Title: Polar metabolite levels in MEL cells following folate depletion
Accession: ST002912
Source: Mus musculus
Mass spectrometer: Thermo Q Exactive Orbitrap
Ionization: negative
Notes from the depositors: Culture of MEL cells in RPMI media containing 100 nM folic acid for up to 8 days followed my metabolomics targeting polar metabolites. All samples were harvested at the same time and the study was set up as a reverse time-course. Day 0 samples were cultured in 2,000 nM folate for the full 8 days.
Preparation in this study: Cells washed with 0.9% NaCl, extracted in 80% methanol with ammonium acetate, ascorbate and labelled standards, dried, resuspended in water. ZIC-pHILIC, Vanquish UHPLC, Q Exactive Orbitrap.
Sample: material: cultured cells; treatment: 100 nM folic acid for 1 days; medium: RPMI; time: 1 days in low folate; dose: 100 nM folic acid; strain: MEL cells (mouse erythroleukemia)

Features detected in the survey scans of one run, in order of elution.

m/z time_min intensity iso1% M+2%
220.897 19.73 8.6e4 - -
566.721 19.73 8.1e4 - -
846.559 19.73 5.9e4 - -
726.617 19.73 5.9e4 - -
472.752 19.73 4.7e4 - -
320.836 19.73 3.9e4 - -
602.678 19.75 2.4e5 - -
582.695 19.75 1.3e5 - -
604.676 19.75 9.8e4 - -
444.782 19.75 9.4e4 - -
724.619 19.75 9.2e4 - -
522.730 19.75 8.5e4 - -
173.010 19.75 5.1e4 - -
138.888 19.75 2.6e4 - -
536.705 19.78 2.2e5 - -
116.955 19.78 2.1e5 - -
520.757 19.78 1.5e5 - -
139.945 19.78 1.4e5 - -
298.878 19.78 1.3e5 - -
702.637 19.78 8.8e4 - -
156.920 19.78 8.7e4 - -
194.908 19.78 8.7e4 - -
280.851 19.78 8.2e4 - -
740.593 19.78 8.0e4 - -
742.591 19.78 7.5e4 - -
720.609 19.78 7.1e4 - -
116.952 19.78 6.9e4 - -
360.838 19.78 6.3e4 - -
878.506 19.78 5.7e4 - -
504.783 19.78 5.3e4 - -
620.716 19.78 5.0e4 - -
100.965 19.78 4.8e4 - -
316.850 19.78 4.5e4 - -
420.816 19.78 4.5e4 - -
112.962 19.78 4.2e4 - -
376.801 19.78 3.8e4 - -
680.624 19.78 3.2e4 - -
160.882 19.78 2.8e4 - -
116.945 19.78 2.7e4 - -
618.654 19.80 2.2e5 - -
282.888 19.80 1.8e5 - -
318.865 19.80 1.1e5 - -
116.965 19.80 1.1e5 - -
158.971 19.80 1.1e5 - -
116.993 19.80 8.7e4 - -
758.567 19.80 6.1e4 - -
840.551 19.80 5.4e4 - -
74.974 19.80 4.9e4 - -
119.961 19.80 4.1e4 - -
580.697 19.83 2.7e5 - -
285.855 19.83 1.5e5 - -
301.829 19.83 1.3e5 - -
554.679 19.83 1.0e5 - -
538.704 19.83 9.5e4 - -
174.925 19.83 8.9e4 - -
224.884 19.83 8.5e4 - -
236.919 19.83 8.3e4 - -
680.655 19.83 8.3e4 - -
116.929 19.83 6.8e4 - -
154.921 19.83 6.7e4 - -
203.909 19.83 6.6e4 - -
484.736 19.83 6.3e4 - -
376.812 19.83 5.9e4 - -
600.667 19.83 5.6e4 - -
341.822 19.83 5.5e4 - -
261.910 19.83 5.5e4 - -
190.036 19.83 5.5e4 - -
836.543 19.83 5.4e4 - -
894.480 19.83 5.1e4 - -
436.791 19.83 4.8e4 - -
475.734 19.83 4.5e4 - -
682.654 19.83 4.1e4 - -
858.523 19.83 4.0e4 - -
224.890 19.83 3.9e4 - -
418.822 19.83 2.7e4 - -
161.004 19.83 2.3e4 - -
458.757 19.85 4.8e5 5 37
416.765 19.85 4.3e5 - -
596.670 19.85 3.3e5 - -
240.858 19.85 3.2e5 - -
116.955 19.85 2.4e5 - -
598.668 19.85 1.9e5 - -
98.949 19.85 1.4e5 - -
620.652 19.85 1.3e5 - -
718.611 19.85 1.1e5 - -
116.917 19.85 9.0e4 - -
658.672 19.85 9.0e4 - -
115.976 19.85 8.9e4 - -
362.797 19.85 8.9e4 - -
382.845 19.85 8.5e4 - -
380.824 19.85 8.1e4 - -
154.909 19.85 7.8e4 - -
154.922 19.85 7.6e4 - -
374.832 19.85 6.5e4 - -
818.568 19.85 5.3e4 - -
542.739 19.85 5.0e4 - -
324.857 19.85 4.6e4 - -
303.827 19.85 4.5e4 - -
135.945 19.85 4.5e4 - -
279.856 19.85 3.7e4 - -
236.740 19.85 3.4e4 - -
154.852 19.85 3.1e4 - -
324.841 19.85 2.9e4 - -
320.861 19.85 2.7e4 - -
72.949 19.85 2.7e4 - -
552.679 19.87 2.0e5 - -
636.626 19.87 1.7e5 - -
242.896 19.87 1.5e5 - -
756.568 19.87 1.1e5 - -
558.715 19.87 1.1e5 - -
772.542 19.87 1.0e5 - -
734.584 19.87 1.0e5 - -
202.919 19.87 9.8e4 - -
500.709 19.87 9.5e4 - -
856.525 19.87 8.9e4 - -
498.775 19.87 8.8e4 - -
560.713 19.87 8.1e4 - -
736.583 19.87 7.8e4 - -
896.478 19.87 6.9e4 - -
714.601 19.87 6.9e4 - -
522.755 19.87 6.7e4 - -
774.541 19.87 6.5e4 - -
698.627 19.87 6.5e4 - -
660.670 19.87 6.1e4 - -
752.558 19.87 6.1e4 - -
692.593 19.87 4.2e4 - -
910.454 19.87 4.2e4 - -
638.624 19.87 4.1e4 - -
392.775 19.87 3.9e4 - -
132.937 19.87 3.8e4 - -
310.839 19.87 3.8e4 - -
159.966 19.87 3.7e4 - -
647.648 19.87 3.7e4 - -
912.451 19.87 3.5e4 - -
357.796 19.87 3.5e4 - -
622.650 19.87 3.0e4 - -
402.790 19.87 2.9e4 - -
232.893 19.87 2.8e4 - -
254.872 19.90 4.1e5 - -
177.932 19.90 2.9e5 - -
314.852 19.90 1.7e5 - -
614.644 19.90 1.6e5 - -
117.955 19.90 9.9e4 - -
97.984 19.90 8.7e4 - -
150.947 19.90 8.7e4 - -
712.602 19.90 7.9e4 - -
240.864 19.90 7.8e4 - -
179.930 19.90 7.6e4 - -
516.683 19.90 7.6e4 - -
418.764 19.90 7.4e4 - -
158.912 19.90 6.7e4 - -
270.849 19.90 6.6e4 - -
478.728 19.90 6.4e4 - -
194.937 19.90 5.5e4 - -
890.471 19.90 4.7e4 - -
462.753 19.90 3.5e4 - -
636.654 19.90 2.9e4 - -
262.911 19.90 2.9e4 - -
398.819 19.92 4.0e5 - -
536.731 19.92 3.2e5 - -
612.646 19.92 2.9e5 - -
476.729 19.92 2.8e5 - -
538.729 19.92 1.8e5 - -
650.601 19.92 1.7e5 - -
296.825 19.92 1.5e5 - -
378.771 19.92 1.4e5 - -
674.647 19.92 1.3e5 - -
256.871 19.92 1.1e5 - -
396.798 19.92 1.0e5 - -
576.687 19.92 1.0e5 40 44
636.690 19.92 1.0e5 - -
134.971 19.92 9.3e4 - -
141.974 19.92 8.5e4 - -
440.772 19.92 8.3e4 - -
676.646 19.92 7.6e4 - -
392.786 19.92 7.2e4 - -
750.560 19.92 6.4e4 - -
872.499 19.92 6.3e4 - -
788.515 19.92 4.1e4 - -
114.926 19.92 3.4e4 - -
161.018 19.92 2.9e4 - -
540.728 19.92 2.5e4 - -
114.981 19.95 2.3e5 - -
634.627 19.95 2.2e5 - -
196.926 19.95 2.1e5 - -
99.009 19.95 1.8e5 - -
262.904 19.95 1.8e5 - -
574.689 19.95 1.3e5 - -
340.814 19.95 1.3e5 - -
156.940 19.95 1.3e5 - -
98.949 19.95 1.3e5 - -
400.817 19.95 1.2e5 - -
334.839 19.95 1.1e5 - -
696.629 19.95 1.1e5 - -
568.654 19.95 1.0e5 - -
160.943 19.95 9.6e4 - -
340.831 19.95 9.5e4 - -
652.599 19.95 8.8e4 - -
434.738 19.95 6.7e4 - -
160.955 19.95 6.7e4 - -
176.939 19.95 6.5e4 - -
188.903 19.95 6.5e4 - -
252.893 19.95 6.1e4 - -
570.652 19.95 5.7e4 - -
598.733 19.95 4.8e4 - -
790.514 19.95 4.1e4 - -
90.936 19.95 3.9e4 - -
198.924 19.95 3.8e4 - -
850.518 19.95 3.5e4 - -
408.762 19.95 2.8e4 - -
258.885 19.95 2.6e4 - -
172.926 19.97 4.7e5 - -
154.909 19.97 7.7e4 - -
116.995 19.97 5.4e4 - -
638.689 19.97 5.1e4 - -
214.937 19.97 4.0e4 - -
134.926 19.97 4.0e4 - -
116.978 19.97 3.2e4 - -
888.472 19.97 3.1e4 - -
244.894 19.97 2.9e4 - -
360.863 20.00 8.7e4 - -
202.902 20.00 7.6e4 - -
834.541 20.00 6.2e4 - -
294.853 20.00 4.3e4 - -
796.587 20.00 4.3e4 - -
120.962 20.00 3.7e4 - -
238.886 20.02 5.4e4 - -
434.796 20.02 4.8e4 - -
161.945 20.02 3.8e4 - -
452.765 20.02 3.3e4 - -
172.918 20.04 2.7e5 - -
232.906 20.04 2.4e5 - -
116.956 20.04 1.9e5 - -
276.896 20.04 7.0e4 - -
117.003 20.04 6.8e4 - -
234.904 20.04 3.8e4 - -
235.122 20.04 3.0e4 - -
738.583 20.04 2.6e4 - -
254.864 20.07 1.6e5 - -
150.960 20.07 9.5e4 - -
320.836 20.07 3.0e4 - -
136.041 20.09 1.2e5 - -
244.906 20.12 2.8e5 - -
116.956 20.12 2.0e5 - -
188.940 20.12 1.7e5 - -
194.950 20.12 1.2e5 - -
466.763 20.12 2.9e4 - -
102.990 20.12 2.6e4 - -
120.973 20.17 4.3e5 - -
240.884 20.17 2.5e4 - -
210.927 20.22 8.4e4 - -
116.929 20.22 7.5e4 - -
120.973 20.29 4.2e5 - -
564.724 20.39 2.5e4 - -
89.025 20.42 4.9e5 - -
110.025 20.42 2.3e5 - -
99.009 20.42 1.5e5 - -
504.758 20.44 3.1e4 - -
464.765 20.47 8.3e4 - -
586.704 20.47 3.0e4 - -
162.941 20.49 3.8e4 - -
448.791 20.54 6.1e4 - -
328.851 20.54 2.5e4 - -
326.853 20.57 1.4e5 - -
366.846 20.57 9.0e4 - -
432.817 20.57 5.3e4 - -
154.948 20.57 3.2e4 - -
134.048 20.59 5.7e4 - -
282.904 20.59 2.8e4 - -
360.828 20.62 2.4e4 - -
110.025 20.64 2.2e5 - -
89.025 20.67 4.9e5 - -
122.968 20.69 2.3e5 - -
96.978 20.69 9.6e4 - -
90.972 20.77 3.0e5 - -
116.929 20.77 2.9e5 - -
89.025 20.82 4.7e5 - -
128.036 20.84 2.6e5 - -
110.025 20.84 2.1e5 - -
101.025 20.94 2.3e5 - -
